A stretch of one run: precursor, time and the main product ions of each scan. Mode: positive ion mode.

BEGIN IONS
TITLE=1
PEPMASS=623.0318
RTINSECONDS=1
623.0322 100
540.0043 93
477.9868 33
558.0159 28
393.9648 21
475.9909 19
455.9830 18
415.9672 12
413.9717 12
331.9449 11
END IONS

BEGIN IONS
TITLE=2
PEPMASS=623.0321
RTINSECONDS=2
623.0317 100
540.0046 84
477.9861 31
558.0158 30
393.9649 20
475.9903 19
455.9836 17
413.9713 12
415.9670 11
541.0059 10
END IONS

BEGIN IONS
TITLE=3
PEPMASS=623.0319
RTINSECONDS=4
623.0316 100
540.0045 88
477.9859 34
558.0151 28
475.9908 21
393.9642 20
455.9833 17
415.9664 13
413.9723 12
331.9453 11
END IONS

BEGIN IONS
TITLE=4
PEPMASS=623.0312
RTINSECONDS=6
623.0312 100
540.0043 84
477.9865 31
558.0154 28
393.9645 19
475.9899 19
455.9836 16
413.9714 12
415.9678 12
331.9445 10
END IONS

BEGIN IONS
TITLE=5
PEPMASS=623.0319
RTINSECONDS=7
623.0311 100
540.0041 86
477.9854 33
558.0144 30
393.9643 20
475.9902 19
455.9831 17
415.9670 13
413.9705 13
541.0071 11
END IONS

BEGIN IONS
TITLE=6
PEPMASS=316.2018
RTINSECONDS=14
102.0635 100
216.1061 100
316.2023 37
159.0436 35
123.0924 25
176.0725 24
115.0123 22
86.0653 12
105.0428 11
140.9353 8
END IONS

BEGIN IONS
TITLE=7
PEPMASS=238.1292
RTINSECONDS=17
151.0530 100
178.1031 31
133.0406 19
163.0782 12
152.0570 8
135.0198 8
164.0837 7
136.0272 7
161.0385 6
105.0429 6
END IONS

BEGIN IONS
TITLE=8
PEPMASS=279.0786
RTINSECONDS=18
124.0615 100
108.0170 62
204.0265 59
155.9896 48
186.0141 32
92.0195 26
213.0968 20
279.0786 16
122.0457 7
125.0637 7
END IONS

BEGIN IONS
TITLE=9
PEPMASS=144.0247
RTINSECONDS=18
113.0025 100
126.0119 43
144.0250 34
111.9958 33
114.0055 12
84.9791 8
128.0345 8
112.9824 6
127.0136 4
96.9806 4
END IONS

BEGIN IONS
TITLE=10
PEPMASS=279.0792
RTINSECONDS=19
124.0615 100
108.0168 66
204.0265 53
155.9895 40
186.0142 30
92.0196 29
213.0968 21
279.0794 12
122.0459 9
125.0641 7
END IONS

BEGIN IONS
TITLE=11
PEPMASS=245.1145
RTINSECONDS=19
120.0549 100
154.0515 84
105.0418 28
98.0313 27
172.0918 18
70.0317 14
103.0258 12
153.0422 7
155.0547 7
121.0576 6
END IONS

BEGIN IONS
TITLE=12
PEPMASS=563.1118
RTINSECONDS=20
563.1113 100
434.1205 60
435.1231 14
376.0757 9
519.1210 6
436.1204 5
264.0171 4
364.0749 3
561.0949 3
505.0710 2
END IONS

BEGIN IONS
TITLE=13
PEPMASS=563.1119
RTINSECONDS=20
563.1116 100
434.1199 65
435.1243 16
376.0756 11
519.1216 6
264.0180 6
436.1208 5
364.0754 4
505.0678 4
392.1081 2
END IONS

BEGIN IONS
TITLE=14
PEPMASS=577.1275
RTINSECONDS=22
577.1271 100
448.1364 57
449.1397 13
376.0760 9
278.0341 9
533.1361 6
505.0690 4
450.1378 3
407.0292 3
378.0910 3
END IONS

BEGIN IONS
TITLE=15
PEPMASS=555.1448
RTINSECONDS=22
214.0366 100
196.0251 57
367.0336 35
171.9854 32
385.0457 31
125.0708 28
153.0690 21
238.0385 19
312.9832 15
215.0389 13
END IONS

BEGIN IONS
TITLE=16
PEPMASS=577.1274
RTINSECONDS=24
577.1271 100
448.1356 62
449.1382 15
376.0746 12
278.0333 9
533.1372 6
450.1395 5
349.1661 4
505.0690 4
407.0297 4
END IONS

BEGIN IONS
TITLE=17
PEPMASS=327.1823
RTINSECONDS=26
128.0456 100
172.1130 41
72.0477 23
96.0154 12
129.0492 6
173.1160 3
END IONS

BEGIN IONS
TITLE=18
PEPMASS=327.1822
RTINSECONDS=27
128.0458 100
172.1133 43
72.0478 25
96.0153 15
105.0414 7
95.0567 5
129.0489 3
109.0365 3
END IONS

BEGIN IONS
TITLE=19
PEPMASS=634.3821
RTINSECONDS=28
134.0720 100
347.1883 25
135.0753 11
186.0937 8
349.1665 7
158.0964 7
348.1912 5
END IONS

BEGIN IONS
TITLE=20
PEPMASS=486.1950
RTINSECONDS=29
153.0387 100
195.0529 57
152.0304 36
436.1562 27
234.0789 24
208.0612 23
248.0965 23
233.0695 23
468.1808 22
338.1502 21
END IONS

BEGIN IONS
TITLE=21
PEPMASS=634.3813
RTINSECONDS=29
134.0721 100
347.1859 26
211.0369 18
198.0402 17
158.0959 13
215.0707 12
135.0757 11
239.0351 8
348.1944 8
575.3240 6
END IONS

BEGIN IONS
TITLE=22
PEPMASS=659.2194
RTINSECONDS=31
659.2172 100
615.2277 21
616.2316 10
617.2289 7
417.1425 6
557.1848 5
431.1133 5
571.3082 4
558.1939 4
432.1123 3
END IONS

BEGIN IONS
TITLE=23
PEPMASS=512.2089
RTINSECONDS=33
361.2012 100
400.2403 37
339.2187 34
360.2479 18
362.2042 14
512.2087 14
376.2418 13
398.2215 12
401.2446 9
340.2191 8
END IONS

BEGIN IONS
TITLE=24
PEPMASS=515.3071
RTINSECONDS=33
515.3069 100
361.2023 38
362.2058 7
513.2885 3
400.2406 3
360.2442 2
401.2422 2
359.1867 1
512.2084 1
END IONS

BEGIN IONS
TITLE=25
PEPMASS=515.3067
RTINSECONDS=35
515.3066 100
361.2022 41
362.2063 8
513.2902 4
400.2391 2
359.1872 2
360.2486 1
513.2434 1
END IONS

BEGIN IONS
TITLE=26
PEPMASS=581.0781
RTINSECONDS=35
581.0776 100
452.0864 62
454.0830 22
547.1162 15
453.0909 11
418.1257 9
394.0410 8
264.0168 4
548.1203 4
455.0870 3
END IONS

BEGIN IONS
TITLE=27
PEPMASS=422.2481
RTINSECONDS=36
114.1011 100
422.2485 20
152.0305 15
161.0751 11
115.1046 8
208.0604 8
356.1590 7
160.1108 6
194.0450 5
232.0630 5
END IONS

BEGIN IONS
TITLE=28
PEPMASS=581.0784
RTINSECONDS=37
581.0777 100
452.0861 61
454.0833 22
453.0916 13
394.0431 8
547.1179 8
455.0870 4
418.1255 4
410.0716 3
396.0413 3
END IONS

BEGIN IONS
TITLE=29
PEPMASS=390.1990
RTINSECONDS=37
114.1010 100
107.0579 16
121.0748 16
388.2639 12
135.0933 10
109.0742 10
219.1576 9
115.1034 9
163.0900 8
161.1116 8
END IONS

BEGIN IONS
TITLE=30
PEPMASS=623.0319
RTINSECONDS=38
623.0316 100
540.0041 91
477.9858 34
558.0151 30
393.9644 22
475.9903 21
455.9836 18
413.9709 14
415.9680 12
331.9453 12
END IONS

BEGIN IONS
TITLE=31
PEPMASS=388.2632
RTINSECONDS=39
114.1013 100
388.2626 13
121.0747 10
107.0574 10
109.0738 8
115.1046 7
135.0919 5
105.0426 5
123.0912 5
219.1592 4
END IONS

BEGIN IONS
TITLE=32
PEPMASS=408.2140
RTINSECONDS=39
208.0623 100
152.0308 94
358.1746 52
154.0469 45
340.1649 40
234.0803 37
194.0460 37
182.0449 25
216.0673 22
390.2041 22
END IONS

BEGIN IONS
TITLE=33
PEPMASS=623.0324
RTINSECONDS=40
623.0323 100
540.0044 87
477.9862 33
558.0160 29
475.9909 19
393.9652 18
455.9833 17
413.9716 12
415.9677 12
331.9453 11
END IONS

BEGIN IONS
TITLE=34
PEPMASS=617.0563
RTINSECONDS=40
581.0783 100
540.0050 39
583.0750 39
582.0810 24
452.0871 20
477.9858 14
558.0146 13
475.9905 9
393.9630 8
454.0836 7
END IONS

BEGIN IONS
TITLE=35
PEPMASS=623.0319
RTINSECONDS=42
623.0322 100
540.0046 84
477.9861 33
558.0154 28
475.9907 21
393.9647 20
455.9839 16
413.9716 12
415.9678 12
331.9455 10
END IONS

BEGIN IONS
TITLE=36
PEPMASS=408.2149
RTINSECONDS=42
208.0627 100
152.0310 62
194.0450 37
358.1752 33
154.0466 31
340.1643 28
182.0443 25
234.0795 21
390.2037 18
236.0596 17
END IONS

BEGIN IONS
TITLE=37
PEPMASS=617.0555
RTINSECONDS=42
581.0787 100
540.0034 59
583.0759 43
582.0811 26
452.0869 21
558.0168 20
477.9854 18
475.9905 13
455.9832 12
393.9644 11
END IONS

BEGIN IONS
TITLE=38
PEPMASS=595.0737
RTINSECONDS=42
200.0201 100
353.0182 53
182.0080 52
171.9856 51
371.0284 50
561.1321 46
466.1021 38
432.1408 22
224.0198 18
189.9986 17
END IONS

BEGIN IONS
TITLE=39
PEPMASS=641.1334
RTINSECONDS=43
452.1218 100
641.1378 63
454.1221 30
453.1253 17
418.1597 12
211.9816 10
400.0546 9
264.0540 8
455.1277 7
581.1189 6
END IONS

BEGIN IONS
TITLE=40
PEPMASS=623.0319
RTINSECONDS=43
623.0317 100
540.0043 88
477.9857 34
558.0163 31
393.9647 21
475.9904 20
455.9838 18
413.9722 13
415.9672 12
331.9449 11
END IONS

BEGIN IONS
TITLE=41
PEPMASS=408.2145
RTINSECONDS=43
208.0618 100
152.0308 58
194.0443 31
358.1749 30
340.1654 27
153.0373 23
154.0452 20
182.0448 19
390.1988 16
232.0634 16
END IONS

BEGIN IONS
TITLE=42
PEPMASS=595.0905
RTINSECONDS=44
595.0940 100
466.1017 47
468.1010 20
467.1058 13
561.1315 12
200.0189 7
278.0328 6
394.0422 6
432.1402 5
171.9864 5
END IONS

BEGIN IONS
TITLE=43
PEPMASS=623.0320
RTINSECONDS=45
623.0319 100
540.0042 86
477.9859 34
558.0157 30
393.9648 20
455.9840 20
475.9906 19
415.9669 13
413.9713 13
331.9445 11
END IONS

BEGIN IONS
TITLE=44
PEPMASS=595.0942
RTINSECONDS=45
595.0939 100
466.1028 48
468.1013 18
467.1064 13
394.0438 9
561.1329 8
432.1401 6
278.0329 4
523.0350 4
551.1041 4
END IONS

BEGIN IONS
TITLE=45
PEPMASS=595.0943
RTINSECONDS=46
595.0935 100
466.1032 63
468.0981 22
467.1068 13
394.0407 10
278.0336 9
469.1064 5
396.0395 5
551.0997 5
561.1387 5
END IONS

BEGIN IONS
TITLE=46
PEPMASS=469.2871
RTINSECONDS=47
252.1823 100
152.0310 51
146.0943 46
372.1933 27
100.0827 25
340.1642 22
270.1933 21
208.0622 20
153.0384 17
175.1276 16
END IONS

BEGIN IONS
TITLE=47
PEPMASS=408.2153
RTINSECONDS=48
208.0615 100
340.1629 31
152.0313 22
236.0610 15
154.0471 15
194.0454 15
358.1773 14
209.0662 12
153.0372 11
232.0645 10
END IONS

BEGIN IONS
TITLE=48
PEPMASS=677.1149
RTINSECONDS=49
452.1231 100
641.1357 93
643.1349 37
454.1216 33
677.1148 29
642.1417 29
453.1270 25
400.0538 9
211.9815 7
581.1185 7
END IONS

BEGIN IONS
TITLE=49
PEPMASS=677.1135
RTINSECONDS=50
452.1230 100
641.1349 79
677.1150 35
643.1340 32
454.1191 30
642.1406 25
453.1263 23
581.1127 9
644.1348 7
400.0517 7
END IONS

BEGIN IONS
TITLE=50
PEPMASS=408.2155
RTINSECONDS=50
208.0627 100
340.1638 30
152.0321 27
209.0663 17
153.0362 16
194.0435 14
182.0457 14
358.1790 12
154.0463 11
232.0647 11
END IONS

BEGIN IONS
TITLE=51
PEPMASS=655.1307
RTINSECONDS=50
224.0591 100
214.0367 81
196.0250 78
189.9988 55
242.0699 53
170.0065 16
171.9861 15
225.0603 11
215.0399 9
188.0188 8
END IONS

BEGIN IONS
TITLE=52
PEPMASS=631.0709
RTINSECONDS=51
595.0937 100
597.0915 41
596.0968 27
466.1034 25
468.1004 9
598.0939 8
631.0714 7
467.1057 6
394.0431 3
278.0344 3
END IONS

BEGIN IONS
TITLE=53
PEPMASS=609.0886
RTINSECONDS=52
214.0371 100
367.0340 51
385.0451 47
196.0247 44
171.9862 42
238.0397 15
215.0398 11
312.9850 10
189.9994 9
353.1644 8
END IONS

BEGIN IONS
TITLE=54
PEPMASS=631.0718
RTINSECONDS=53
595.0937 100
597.0911 39
596.0976 27
466.1026 27
468.1008 8
598.0955 7
467.1044 6
631.0706 6
394.0435 3
END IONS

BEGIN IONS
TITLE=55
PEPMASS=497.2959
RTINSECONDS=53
497.2957 100
361.2018 17
343.1910 14
344.1958 4
362.2061 4
495.2807 2
341.1756 1
363.2067 1
END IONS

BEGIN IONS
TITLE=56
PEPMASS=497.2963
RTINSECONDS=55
497.2961 100
343.1905 21
361.2023 18
344.1933 4
362.2055 4
495.2791 3
363.2100 1
END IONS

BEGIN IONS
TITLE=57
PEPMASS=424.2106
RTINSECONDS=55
152.0309 100
208.0618 90
153.0383 64
154.0467 46
161.0753 35
180.0645 29
107.0219 25
232.0638 22
194.0455 20
168.0263 19
END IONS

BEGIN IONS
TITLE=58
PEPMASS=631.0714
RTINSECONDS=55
595.0939 100
597.0927 38
596.0979 23
466.1029 20
598.0948 9
468.1004 7
631.0718 7
467.1072 7
551.1041 4
214.0360 3
END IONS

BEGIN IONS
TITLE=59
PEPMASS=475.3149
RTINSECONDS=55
168.0815 100
185.1100 55
136.0519 43
339.2193 42
321.2082 40
180.0820 17
169.0842 11
322.2112 10
340.2218 9
153.0794 9
END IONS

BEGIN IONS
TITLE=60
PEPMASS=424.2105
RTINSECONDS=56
152.0306 100
208.0623 81
153.0383 47
154.0454 39
161.0751 34
194.0452 24
107.0215 24
180.0639 22
232.0638 19
180.0285 13
END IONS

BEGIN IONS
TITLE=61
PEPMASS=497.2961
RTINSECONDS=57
497.2953 100
343.1897 20
361.2033 15
344.1980 5
495.2832 2
362.2050 2
342.1767 1
345.1965 1
363.2077 1
END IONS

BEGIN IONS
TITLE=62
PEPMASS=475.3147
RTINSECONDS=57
168.0825 100
185.1093 50
136.0521 38
180.0823 31
321.2093 28
339.2162 25
109.0729 12
134.0726 11
340.2216 8
322.2102 7
END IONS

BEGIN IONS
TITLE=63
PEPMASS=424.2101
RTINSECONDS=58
152.0308 100
208.0624 68
153.0391 51
154.0463 38
107.0215 33
232.0640 25
161.0744 21
194.0456 19
180.0278 19
180.0638 17
END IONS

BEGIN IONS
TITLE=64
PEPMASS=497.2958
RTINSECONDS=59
497.2968 100
495.2737 26
437.1870 19
343.1895 17
361.2005 8
344.1938 7
362.2084 6
359.1760 6
91.0236 5
277.0735 5
END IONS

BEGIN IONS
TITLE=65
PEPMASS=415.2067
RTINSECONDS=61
119.0593 100
135.0564 13
120.0635 11
107.0577 7
133.0404 3
91.0252 3
END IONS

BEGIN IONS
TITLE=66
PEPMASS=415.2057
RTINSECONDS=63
119.0596 100
135.0554 12
120.0626 11
107.0586 9
91.0248 5
END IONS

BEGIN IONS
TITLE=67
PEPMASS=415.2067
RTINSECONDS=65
119.0601 100
135.0570 24
107.0573 16
120.0630 11
105.0423 6
91.0245 6
338.9006 6
121.0739 5
111.0164 4
359.1394 3
END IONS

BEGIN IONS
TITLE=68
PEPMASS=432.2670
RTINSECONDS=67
432.2673 100
207.0461 98
248.1845 25
208.0520 9
430.2115 7
429.2323 7
135.0571 5
END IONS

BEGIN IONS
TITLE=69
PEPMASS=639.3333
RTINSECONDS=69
577.3336 100
395.1983 58
595.3445 33
578.3369 29
639.3350 25
464.2710 14
183.0431 12
213.0569 12
396.2002 11
413.2100 10
END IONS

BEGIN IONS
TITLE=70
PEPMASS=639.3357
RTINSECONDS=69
577.3327 100
395.1988 67
578.3354 38
595.3455 31
639.3360 28
464.2706 19
183.0429 14
396.2015 14
213.0568 13
413.2089 11
END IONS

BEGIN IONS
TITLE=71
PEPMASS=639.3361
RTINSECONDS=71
577.3339 100
395.1978 72
578.3373 35
595.3423 32
639.3361 26
213.0569 19
464.2713 15
183.0440 13
413.2103 13
596.3489 12
END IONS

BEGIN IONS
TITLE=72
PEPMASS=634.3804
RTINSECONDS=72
577.3340 100
225.0972 65
395.1982 59
207.0846 27
389.2260 24
595.3417 22
181.1021 15
213.0555 12
226.1025 11
165.0698 10
END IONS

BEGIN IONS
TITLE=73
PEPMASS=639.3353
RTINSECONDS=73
577.3343 100
395.1977 69
578.3379 38
595.3460 31
464.2691 22
639.3370 22
183.0431 17
396.2029 16
213.0574 16
413.2081 13
END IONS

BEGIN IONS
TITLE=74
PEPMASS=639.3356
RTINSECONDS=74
577.3330 100
395.1970 70
595.3460 35
578.3393 33
639.3349 30
396.2017 20
213.0566 16
464.2689 15
183.0434 15
413.2069 13
END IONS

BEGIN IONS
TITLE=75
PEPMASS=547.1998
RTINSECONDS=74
547.2000 100
325.0189 30
529.1893 7
485.1991 6
223.0350 5
503.2056 5
319.1338 4
326.0200 4
245.1495 4
327.0160 3
END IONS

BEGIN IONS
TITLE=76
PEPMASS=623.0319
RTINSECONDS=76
623.0323 100
540.0043 92
477.9868 33
558.0156 29
393.9650 23
475.9902 21
455.9833 19
413.9713 15
415.9679 12
331.9449 12
END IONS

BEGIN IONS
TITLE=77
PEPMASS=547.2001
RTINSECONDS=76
547.2005 100
325.0214 27
503.2107 5
245.1469 5
319.1374 5
529.1915 5
485.2003 4
223.0351 3
326.0210 3
327.0206 3
END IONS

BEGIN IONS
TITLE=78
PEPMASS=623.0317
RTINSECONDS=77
623.0314 100
540.0047 85
477.9860 35
558.0157 28
475.9904 21
393.9640 20
455.9836 18
413.9705 13
331.9442 13
415.9670 13
END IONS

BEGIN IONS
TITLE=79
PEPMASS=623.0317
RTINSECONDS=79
623.0318 100
540.0045 89
477.9858 33
558.0162 30
475.9898 20
393.9648 19
455.9828 17
415.9670 13
413.9709 12
331.9446 11
END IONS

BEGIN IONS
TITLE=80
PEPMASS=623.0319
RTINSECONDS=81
623.0318 100
540.0043 92
477.9860 33
558.0159 30
475.9901 21
393.9647 21
455.9839 19
415.9672 13
413.9708 12
331.9449 12
END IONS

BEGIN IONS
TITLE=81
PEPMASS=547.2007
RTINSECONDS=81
547.2000 100
325.0204 25
485.1953 10
319.1380 7
503.2042 7
245.1523 7
493.9903 6
348.1648 5
529.1912 5
327.0164 5
END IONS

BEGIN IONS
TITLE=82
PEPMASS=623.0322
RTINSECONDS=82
623.0314 100
540.0043 84
477.9868 30
558.0159 29
393.9647 20
475.9905 17
455.9831 15
415.9669 13
413.9719 12
331.9444 11
END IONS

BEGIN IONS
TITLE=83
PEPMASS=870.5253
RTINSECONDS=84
134.0720 100
583.3359 49
584.3393 20
180.0822 15
135.0761 10
333.1965 7
422.2501 6
565.3264 5
449.2679 4
201.1087 4
END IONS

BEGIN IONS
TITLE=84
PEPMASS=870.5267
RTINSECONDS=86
134.0722 100
583.3363 47
584.3400 20
180.0819 14
135.0757 10
333.1974 6
422.2478 5
237.1341 5
449.2721 4
565.3254 4
END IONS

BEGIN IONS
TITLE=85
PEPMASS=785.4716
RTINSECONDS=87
134.0719 100
583.3380 21
180.0825 11
584.3404 10
135.0744 6
422.2480 5
333.1970 5
351.2069 4
364.2157 4
237.1328 4
END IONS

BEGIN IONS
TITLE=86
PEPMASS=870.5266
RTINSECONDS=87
134.0723 100
583.3360 40
584.3389 16
180.0827 14
135.0750 8
333.1978 5
422.2491 5
219.1222 4
565.3275 4
351.2094 4
END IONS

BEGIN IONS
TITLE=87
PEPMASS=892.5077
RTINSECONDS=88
892.5074 100
807.4543 63
808.4588 33
809.4606 12
134.0712 7
694.3610 4
135.0773 3
584.3431 2
810.4615 2
END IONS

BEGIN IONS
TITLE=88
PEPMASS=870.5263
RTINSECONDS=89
134.0723 100
583.3366 42
584.3411 18
180.0826 15
135.0752 11
333.1974 6
351.2080 5
565.3249 5
449.2747 5
422.2478 5
END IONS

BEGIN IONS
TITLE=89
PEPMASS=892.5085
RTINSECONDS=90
892.5073 100
807.4551 62
808.4588 31
809.4629 10
134.0718 4
761.4427 4
890.4872 3
605.3584 2
694.3615 2
END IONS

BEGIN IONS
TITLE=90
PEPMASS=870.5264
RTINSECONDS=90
134.0723 100
583.3376 40
584.3400 15
180.0820 12
135.0756 7
333.1981 6
351.2088 5
565.3259 4
422.2499 4
449.2698 3
END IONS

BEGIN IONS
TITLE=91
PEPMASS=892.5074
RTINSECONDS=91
892.5057 100
807.4551 63
808.4594 27
890.4916 8
809.4562 8
605.3427 5
134.0725 4
761.4448 3
623.3452 2
694.3671 2
END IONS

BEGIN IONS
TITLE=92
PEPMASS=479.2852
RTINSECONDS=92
479.2847 100
343.1907 23
344.1935 5
185.1091 4
168.0813 4
327.1721 2
323.2256 2
136.0511 1
309.1664 1
345.1960 1
END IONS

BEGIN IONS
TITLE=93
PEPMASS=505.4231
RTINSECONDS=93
505.4234 100
109.0745 14
265.2025 13
123.0918 12
349.3051 11
151.1245 11
223.1570 10
363.3213 9
335.2800 9
487.4139 9
END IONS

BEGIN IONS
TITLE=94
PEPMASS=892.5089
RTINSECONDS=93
892.5074 100
807.4550 75
808.4559 41
479.2850 12
809.4691 11
890.5023 10
623.3615 7
605.3434 6
480.2911 6
309.1657 6
END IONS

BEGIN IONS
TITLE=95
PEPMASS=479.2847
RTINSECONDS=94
479.2845 100
343.1911 25
344.1931 4
168.0797 2
136.0511 2
323.2253 1
185.1098 1
477.2675 1
END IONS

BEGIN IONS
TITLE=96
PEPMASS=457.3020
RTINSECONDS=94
168.0818 100
321.2075 49
185.1100 48
136.0517 46
169.0855 12
153.0798 11
322.2115 10
186.1126 6
137.0547 5
109.0740 4
END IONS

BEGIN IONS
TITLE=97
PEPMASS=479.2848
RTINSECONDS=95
479.2841 100
343.1911 27
344.1954 4
168.0802 1
345.1978 1
136.0499 1
477.2688 1
185.1097 1
END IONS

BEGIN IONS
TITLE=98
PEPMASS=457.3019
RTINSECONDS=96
168.0813 100
185.1096 57
136.0520 55
321.2069 53
153.0805 14
322.2104 11
169.0844 10
186.1124 9
137.0549 6
109.0733 4
END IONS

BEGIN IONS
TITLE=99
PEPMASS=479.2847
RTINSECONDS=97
479.2849 100
343.1899 23
344.1950 4
477.2715 1
327.1617 1
END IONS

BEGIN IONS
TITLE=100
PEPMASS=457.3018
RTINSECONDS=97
168.0814 100
185.1099 56
321.2078 47
136.0520 45
322.2104 12
153.0805 8
169.0850 7
186.1124 7
109.0731 5
137.0545 5
END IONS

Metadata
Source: Lyngbya sp.
Acquired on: impact HD
Study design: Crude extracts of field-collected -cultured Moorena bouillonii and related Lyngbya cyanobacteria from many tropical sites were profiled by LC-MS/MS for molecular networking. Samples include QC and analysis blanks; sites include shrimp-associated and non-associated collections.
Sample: material: cyanobacterial biomass; setting: Papua New Guinea; latitude and longitude as deposited: 10.41 S, 150.63 E; shrimp association: shrimp; extract: dichloromethane-methanol (2:1)
Data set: Moorena bouillonii extracts
